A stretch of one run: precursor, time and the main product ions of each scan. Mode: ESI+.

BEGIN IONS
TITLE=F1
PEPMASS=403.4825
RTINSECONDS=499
149.182 3
187.137 3
189.162 3
201.027 4
203.145 3
213.145 3
215.188 4
217.235 3
221.011 4
231.122 3
257.120 5
259.216 3
269.178 3
271.183 3
293.165 4
315.287 3
321.197 4
337.222 5
339.166 7
349.236 26
350.220 4
355.201 4
357.268 3
367.231 57
368.238 12
373.212 3
385.235 100
386.184 18
END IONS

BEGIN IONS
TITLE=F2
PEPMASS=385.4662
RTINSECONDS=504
161.043 8
175.131 8
185.183 10
187.112 8
189.122 9
199.140 8
201.118 11
213.170 17
215.163 23
217.116 16
225.131 9
231.147 29
249.165 10
251.213 9
255.160 12
267.137 8
291.148 9
309.174 8
319.184 10
321.249 18
337.199 23
338.230 9
339.254 23
349.230 43
365.252 64
366.232 30
367.215 100
368.235 20
END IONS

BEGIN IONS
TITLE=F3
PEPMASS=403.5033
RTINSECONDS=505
135.128 3
161.037 3
185.091 3
189.097 3
201.152 4
215.111 4
225.133 3
227.094 2
235.122 2
259.075 3
267.054 3
269.095 3
271.088 3
275.129 3
285.207 3
291.106 2
303.137 2
309.195 4
321.239 4
337.214 8
339.173 5
345.129 2
349.195 11
357.272 4
367.210 51
368.222 8
385.244 100
386.239 15
END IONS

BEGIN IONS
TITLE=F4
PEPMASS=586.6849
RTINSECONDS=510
229.013 3
232.113 4
238.166 3
294.077 4
297.168 4
312.123 19
313.086 6
330.160 92
331.131 24
332.136 4
525.385 2
567.277 7
568.329 100
569.352 36
570.339 8
END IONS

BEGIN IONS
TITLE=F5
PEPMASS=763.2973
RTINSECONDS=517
333.146 7
349.133 15
350.141 4
351.111 15
367.168 8
369.099 13
393.183 100
394.192 10
405.057 6
407.145 5
417.187 5
435.156 7
437.184 12
608.168 12
609.160 14
699.321 7
717.344 4
725.310 10
726.423 5
727.207 7
728.274 4
743.296 49
743.521 5
744.347 48
744.868 5
745.278 39
746.137 9
746.355 6
END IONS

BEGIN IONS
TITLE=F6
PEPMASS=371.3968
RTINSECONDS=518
113.058 6
197.115 7
237.208 6
239.029 6
241.076 55
242.046 10
242.962 7
253.134 7
265.131 8
271.194 5
276.108 5
280.168 8
298.183 8
307.163 35
308.250 7
310.127 6
310.368 5
311.208 5
312.088 4
317.059 6
324.222 16
326.272 25
335.149 54
336.055 8
352.163 25
353.167 100
354.131 10
354.347 7
END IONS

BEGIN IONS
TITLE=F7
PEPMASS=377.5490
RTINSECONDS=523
137.071 3
223.159 4
239.140 4
241.093 3
255.123 4
263.145 4
265.154 5
275.114 4
279.160 14
283.131 7
299.112 10
300.160 4
301.180 7
303.143 4
313.179 8
315.138 7
317.171 17
319.140 19
320.109 4
331.182 81
332.186 23
333.167 7
335.159 4
341.104 19
342.149 10
359.154 100
360.170 26
361.146 8
END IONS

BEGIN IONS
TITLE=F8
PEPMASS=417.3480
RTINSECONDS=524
119.107 25
120.076 4
127.019 3
133.080 4
227.059 3
229.160 7
246.107 4
251.119 4
277.057 5
295.064 16
296.087 3
301.144 3
355.204 7
356.306 4
370.218 4
371.060 3
373.175 100
374.146 24
375.165 10
380.187 5
381.203 6
385.297 6
397.175 14
398.289 9
399.165 22
400.135 6
401.158 10
403.133 3
END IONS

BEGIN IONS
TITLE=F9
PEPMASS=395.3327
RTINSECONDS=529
187.068 5
199.105 9
225.114 22
226.092 5
238.038 3
239.064 6
243.112 36
244.110 4
255.181 2
263.109 4
264.139 2
278.189 4
291.164 5
303.118 3
319.134 7
320.146 3
331.164 12
332.147 7
335.155 2
337.168 5
341.153 5
342.137 2
349.180 5
359.159 34
360.166 11
376.271 3
377.147 100
378.172 26
END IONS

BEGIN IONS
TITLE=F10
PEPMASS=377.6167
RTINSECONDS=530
199.047 3
238.078 4
239.086 5
253.230 3
257.143 3
259.166 4
261.195 6
262.141 3
263.125 13
264.099 4
265.150 3
277.077 4
299.155 3
303.133 4
313.154 10
314.170 5
315.195 8
317.223 6
319.116 9
331.186 30
332.149 9
333.221 7
341.155 22
342.101 3
349.169 6
359.131 100
360.118 20
361.149 5
END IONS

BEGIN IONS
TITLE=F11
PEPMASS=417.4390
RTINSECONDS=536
355.149 2
373.188 100
374.194 23
375.144 3
399.122 16
400.146 7
END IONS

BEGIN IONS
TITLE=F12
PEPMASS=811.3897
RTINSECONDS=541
373.202 7
374.118 2
415.147 13
417.177 100
418.155 16
419.229 3
420.265 2
462.327 2
767.460 2
END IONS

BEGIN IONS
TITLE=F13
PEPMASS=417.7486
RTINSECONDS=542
184.070 100
197.068 28
211.067 30
213.121 2
231.054 4
245.166 4
255.084 2
267.109 35
268.084 90
269.099 52
361.005 2
361.207 2
362.194 4
373.146 43
374.179 9
375.179 39
380.083 2
397.148 3
398.366 4
399.216 4
401.254 3
404.084 3
END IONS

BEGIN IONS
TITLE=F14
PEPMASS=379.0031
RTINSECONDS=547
201.115 4
209.102 3
227.117 4
247.137 4
265.182 5
275.154 23
276.109 6
279.167 4
280.148 3
287.099 6
289.174 3
293.126 31
294.096 7
303.109 3
305.131 7
315.156 3
319.183 10
331.210 11
333.178 18
334.177 5
337.225 7
343.146 10
344.165 5
351.147 3
359.177 12
360.201 5
361.174 100
362.163 20
END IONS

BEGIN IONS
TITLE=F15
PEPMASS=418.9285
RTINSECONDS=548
184.057 59
185.007 6
197.046 19
211.079 6
255.022 2
267.105 28
268.089 56
269.058 42
270.166 4
279.205 3
305.997 3
321.117 2
322.075 3
331.053 3
357.081 3
360.193 2
361.139 13
362.147 2
373.167 45
374.150 7
374.301 5
375.220 100
376.207 26
381.970 3
389.179 3
399.139 4
401.197 4
END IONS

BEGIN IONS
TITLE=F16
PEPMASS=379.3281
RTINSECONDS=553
247.130 8
257.125 4
265.094 4
275.132 24
276.155 7
279.132 4
287.113 6
289.137 4
293.122 31
294.145 7
301.218 4
305.163 9
315.149 5
319.212 15
331.174 13
332.205 7
333.188 27
334.153 7
335.191 6
337.194 20
338.150 5
343.133 13
344.153 5
351.199 5
359.155 13
360.183 13
361.171 100
362.155 21
END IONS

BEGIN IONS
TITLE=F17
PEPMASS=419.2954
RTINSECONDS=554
175.122 4
184.092 28
197.019 6
211.077 8
225.125 6
267.101 26
268.074 39
269.093 28
270.112 5
273.136 4
340.236 39
341.180 8
342.295 4
355.210 6
361.071 7
371.087 4
372.220 5
373.170 77
374.165 34
375.187 86
376.251 25
377.147 5
382.242 13
399.181 22
400.245 100
401.288 34
402.330 6
403.205 36
END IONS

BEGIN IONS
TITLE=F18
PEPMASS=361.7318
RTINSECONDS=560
173.103 4
201.120 4
239.087 3
247.116 9
260.012 3
275.114 100
276.133 19
277.093 2
287.148 5
289.168 2
299.134 6
301.146 5
305.124 5
314.107 3
315.207 4
317.135 2
319.192 7
325.140 2
333.199 20
334.245 4
342.196 2
343.143 22
344.175 6
346.112 3
END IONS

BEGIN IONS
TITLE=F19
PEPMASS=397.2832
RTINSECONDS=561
135.110 13
153.073 2
157.104 2
227.179 3
243.137 5
245.150 20
247.135 26
248.110 6
249.154 6
275.094 6
291.210 2
293.164 9
315.242 5
333.211 98
334.192 27
335.181 3
337.193 14
338.176 3
339.171 4
351.166 30
352.121 5
361.174 32
362.170 4
369.818 2
378.274 7
379.172 100
380.179 20
END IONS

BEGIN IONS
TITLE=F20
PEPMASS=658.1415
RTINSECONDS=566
197.145 5
201.084 6
209.119 9
233.095 10
245.136 15
262.061 8
275.062 7
280.114 7
321.126 7
333.163 11
341.105 4
351.255 5
352.132 6
361.152 12
362.226 7
377.199 16
379.161 37
380.157 14
396.176 5
413.766 7
414.113 100
415.086 60
469.266 5
582.177 6
583.198 5
600.218 23
601.116 5
640.266 11
END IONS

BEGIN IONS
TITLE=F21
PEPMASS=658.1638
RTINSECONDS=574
209.057 11
245.110 18
262.042 14
275.122 18
280.092 13
293.123 16
331.230 35
333.182 20
343.181 15
344.232 12
351.207 20
352.150 10
359.117 13
361.227 25
377.209 50
378.133 15
379.228 80
380.178 29
397.135 11
414.115 100
415.223 27
600.180 36
623.253 13
638.212 23
638.524 10
639.393 15
640.268 42
641.286 18
END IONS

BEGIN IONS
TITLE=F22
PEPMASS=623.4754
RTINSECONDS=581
277.048 4
295.112 6
296.234 3
340.054 5
351.271 3
359.092 4
369.089 51
370.126 9
405.128 8
423.176 100
424.148 19
441.129 30
475.210 3
477.191 45
478.210 5
479.148 3
495.208 42
496.218 12
497.036 3
512.363 3
551.191 63
552.180 15
569.153 68
570.179 19
579.241 4
581.160 3
604.265 6
605.266 7
END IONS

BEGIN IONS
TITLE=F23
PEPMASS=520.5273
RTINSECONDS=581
184.054 100
185.078 4
486.334 2
502.275 86
503.334 29
504.311 7
END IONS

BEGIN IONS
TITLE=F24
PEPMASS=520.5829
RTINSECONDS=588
184.064 31
502.271 100
503.301 31
504.270 5
END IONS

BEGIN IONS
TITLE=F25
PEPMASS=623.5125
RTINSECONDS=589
319.178 18
339.136 17
351.088 18
353.148 18
419.143 20
423.197 68
441.159 17
477.123 31
495.177 29
510.196 29
541.301 15
551.168 67
559.305 72
560.266 15
562.141 18
564.214 21
569.189 49
570.235 15
576.226 15
588.324 17
589.304 15
591.251 33
592.284 38
604.233 86
604.381 23
605.245 53
606.332 100
607.312 52
END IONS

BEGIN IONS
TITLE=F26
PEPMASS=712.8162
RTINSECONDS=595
316.161 4
398.290 3
415.124 2
416.019 2
417.188 14
456.258 2
584.280 4
586.403 3
600.317 17
601.352 11
602.273 2
621.200 2
653.230 3
675.301 3
676.402 4
677.397 4
678.305 2
693.409 9
694.398 100
695.402 54
696.330 14
696.501 4
END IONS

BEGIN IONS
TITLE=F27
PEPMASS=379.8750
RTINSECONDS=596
221.067 5
225.102 4
227.152 4
239.105 6
243.146 3
257.097 5
265.137 5
275.113 20
276.223 4
279.192 3
287.100 11
288.177 4
293.108 29
294.154 7
305.120 9
315.161 4
319.183 12
320.067 4
321.060 3
333.211 11
334.240 3
335.218 5
337.187 4
343.121 11
360.165 3
361.187 100
362.173 26
363.141 10
END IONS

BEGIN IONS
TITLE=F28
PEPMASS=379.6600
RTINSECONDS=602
169.165 6
201.096 7
211.097 7
229.163 7
242.085 9
251.163 9
261.163 10
267.158 11
275.093 34
276.116 7
281.115 9
287.206 10
291.220 6
292.039 9
293.102 41
305.072 9
319.172 19
332.172 14
333.215 20
334.177 13
335.199 11
337.177 11
343.155 24
345.152 11
360.209 21
361.125 100
362.179 25
363.214 13
END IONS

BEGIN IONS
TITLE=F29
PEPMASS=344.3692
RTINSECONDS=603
102.099 62
103.118 7
120.108 100
121.070 4
158.085 3
175.100 3
186.178 7
187.141 3
282.333 9
300.342 100
301.260 22
307.212 5
314.186 7
317.139 3
325.152 10
326.280 3
342.336 3
END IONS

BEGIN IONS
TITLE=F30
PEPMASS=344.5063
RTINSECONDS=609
119.077 14
120.080 17
185.128 16
186.195 24
187.125 33
201.047 12
215.162 45
223.116 14
227.141 30
229.182 76
230.065 11
236.979 11
239.269 11
240.150 31
244.922 21
247.185 18
265.139 12
269.175 34
280.227 14
284.147 11
297.173 11
299.281 10
300.278 29
307.206 100
308.293 27
315.222 10
325.228 73
326.239 27
END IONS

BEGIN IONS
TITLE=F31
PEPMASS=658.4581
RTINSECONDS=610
204.011 11
245.114 14
247.084 11
275.137 10
315.174 15
319.137 13
333.120 13
347.091 13
349.063 19
360.167 13
361.249 11
365.144 14
379.215 44
414.175 26
415.176 11
487.282 10
501.128 11
577.331 11
599.124 15
621.242 11
622.247 14
623.335 19
638.328 42
639.303 39
640.341 100
641.299 59
641.572 11
642.363 22
END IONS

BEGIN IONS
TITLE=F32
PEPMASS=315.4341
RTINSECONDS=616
159.053 3
173.147 3
176.992 2
183.211 4
188.960 2
207.022 3
213.990 2
226.959 2
239.119 3
245.209 3
250.204 15
251.101 4
252.148 7
255.113 3
256.141 2
257.131 3
259.041 4
268.193 35
269.273 3
270.273 8
273.055 5
286.929 3
295.209 2
296.265 100
297.122 22
297.264 9
298.199 11
299.916 4
END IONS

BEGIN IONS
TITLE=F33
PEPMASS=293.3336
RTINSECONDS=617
105.067 13
107.089 8
109.039 32
115.084 9
137.048 65
156.104 8
159.053 10
165.080 39
166.071 10
169.047 13
171.066 12
191.099 9
193.127 15
201.233 11
215.167 23
221.086 28
223.124 14
233.100 8
237.173 13
239.175 13
247.144 9
249.135 27
251.050 10
264.161 8
274.173 11
275.124 100
276.210 13
277.168 45
END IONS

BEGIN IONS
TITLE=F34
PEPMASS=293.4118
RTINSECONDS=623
105.140 5
106.970 3
109.069 21
121.156 3
137.038 77
147.171 8
157.139 4
159.087 6
163.127 5
165.130 41
169.072 4
171.034 3
173.082 4
175.103 6
177.125 5
183.063 4
187.104 4
188.954 3
190.994 6
191.144 5
215.264 4
223.053 3
229.105 6
234.142 4
239.187 16
257.243 13
275.190 100
276.199 12
END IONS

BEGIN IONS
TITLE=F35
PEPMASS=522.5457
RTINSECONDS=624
184.041 100
185.005 7
315.074 10
316.128 4
361.057 3
374.159 4
377.185 6
391.236 10
395.193 4
395.420 5
410.241 14
411.208 4
412.199 4
441.124 8
451.225 8
452.243 4
458.172 6
461.283 4
462.086 4
463.282 4
472.776 3
473.223 4
479.293 4
503.265 12
503.748 3
504.335 97
505.305 35
506.281 19
END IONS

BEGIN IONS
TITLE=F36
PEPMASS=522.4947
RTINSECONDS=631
184.047 29
365.154 2
410.277 3
441.163 5
442.263 3
445.089 3
464.323 2
503.439 5
504.302 100
504.937 2
505.312 30
506.346 3
END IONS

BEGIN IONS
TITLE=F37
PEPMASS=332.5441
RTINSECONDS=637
240.242 100
240.849 3
241.244 20
259.111 3
275.136 3
289.139 3
303.203 3
313.176 13
314.202 29
315.202 4
END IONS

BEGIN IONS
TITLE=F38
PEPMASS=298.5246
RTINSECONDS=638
109.133 15
111.048 44
151.044 15
157.073 17
174.147 19
185.029 21
194.023 12
194.208 12
199.198 14
201.179 21
207.178 19
219.116 16
226.127 19
233.212 12
242.197 23
250.152 13
251.059 39
252.948 16
253.235 18
256.115 12
261.244 33
268.152 12
269.139 16
277.102 64
278.141 93
279.191 100
281.179 19
296.317 19
END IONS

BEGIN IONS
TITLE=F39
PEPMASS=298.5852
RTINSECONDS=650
135.072 2
137.084 8
167.116 11
173.116 8
183.169 59
184.052 7
197.990 4
199.137 9
209.052 2
212.209 6
216.115 5
227.116 15
241.103 15
252.980 9
257.272 4
261.040 22
270.321 14
271.177 2
278.119 18
279.147 100
280.215 26
281.208 2
281.742 6
END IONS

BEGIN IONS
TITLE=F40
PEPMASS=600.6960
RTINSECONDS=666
519.450 2
536.448 3
546.473 100
547.447 41
548.520 9
554.538 3
564.464 82
564.973 3
565.439 36
566.519 8
582.450 69
582.837 3
583.437 22
583.899 2
584.411 2
END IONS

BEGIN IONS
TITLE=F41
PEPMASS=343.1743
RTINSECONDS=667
135.159 22
159.113 17
173.139 31
186.237 17
187.154 53
201.110 18
215.145 98
219.108 17
227.123 50
228.104 20
229.113 37
230.220 17
235.150 16
237.149 38
240.142 21
241.170 23
259.032 18
265.187 25
267.145 33
269.183 41
280.218 16
305.154 17
307.158 59
308.224 21
323.238 61
324.291 23
325.204 100
326.209 20
END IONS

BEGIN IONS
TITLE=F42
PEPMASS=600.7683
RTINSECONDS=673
302.235 2
536.566 3
546.487 94
547.511 44
548.551 8
563.541 3
564.476 64
565.069 5
565.443 36
566.548 6
581.416 9
582.448 100
583.425 34
584.409 6
598.945 2
599.260 2
END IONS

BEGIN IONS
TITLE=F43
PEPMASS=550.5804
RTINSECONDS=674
171.090 2
236.077 100
237.053 9
238.049 11
248.069 2
272.093 3
294.086 14
448.335 4
504.370 4
522.358 2
532.273 4
533.263 3
END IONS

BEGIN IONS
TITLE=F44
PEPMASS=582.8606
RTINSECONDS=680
536.490 2
546.492 100
547.470 52
548.486 12
564.435 51
565.441 14
566.022 3
566.419 3
END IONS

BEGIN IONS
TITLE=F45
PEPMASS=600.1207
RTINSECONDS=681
519.540 2
536.505 3
546.500 71
547.488 32
554.585 2
562.511 9
563.515 3
564.478 65
565.463 27
580.484 12
581.514 5
582.457 100
582.974 8
583.416 24
END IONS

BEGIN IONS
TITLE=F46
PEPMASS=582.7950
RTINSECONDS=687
546.502 100
547.463 52
548.468 12
563.427 5
564.441 47
565.443 17
566.451 3
END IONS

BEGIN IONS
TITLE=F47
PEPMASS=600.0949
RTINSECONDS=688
519.521 4
534.458 7
535.460 7
536.469 4
546.477 88
547.461 27
552.517 4
553.472 4
554.352 3
562.475 46
563.445 17
564.463 70
565.456 37
580.482 98
580.983 3
581.457 35
582.448 100
582.948 3
583.393 33
END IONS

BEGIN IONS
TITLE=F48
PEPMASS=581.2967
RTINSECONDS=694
534.484 10
535.490 4
546.508 10
552.514 4
562.447 100
563.404 38
564.430 14
END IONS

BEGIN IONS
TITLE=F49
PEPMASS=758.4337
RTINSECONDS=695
344.157 3
404.318 3
420.371 5
422.332 9
440.217 8
441.318 3
478.231 2
502.231 5
503.216 3
659.772 2
678.491 2
680.394 5
694.404 3
696.415 3
711.412 2
712.412 4
720.306 3
721.308 3
722.385 3
738.421 13
739.354 7
740.419 100
741.406 46
END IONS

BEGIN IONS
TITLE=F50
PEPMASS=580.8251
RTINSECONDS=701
533.352 21
534.475 20
535.427 5
536.440 3
546.490 39
551.382 4
552.434 8
553.400 2
561.488 5
562.446 100
563.455 42
564.451 13
END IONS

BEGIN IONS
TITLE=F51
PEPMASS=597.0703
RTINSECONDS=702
383.197 2
415.247 2
520.515 3
534.429 3
550.545 8
551.363 2
560.481 100
561.471 48
562.437 15
568.509 9
569.424 2
577.504 3
578.446 75
578.985 3
579.392 21
580.367 16
END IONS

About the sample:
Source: Fungi
Instrument: amaZon X
Preparation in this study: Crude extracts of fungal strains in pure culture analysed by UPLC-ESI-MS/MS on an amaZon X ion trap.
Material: crude extract of pure fungal culture
Method: UPLC-ESI-MS/MS, amaZon X
Setting: root endosphere isolate
Data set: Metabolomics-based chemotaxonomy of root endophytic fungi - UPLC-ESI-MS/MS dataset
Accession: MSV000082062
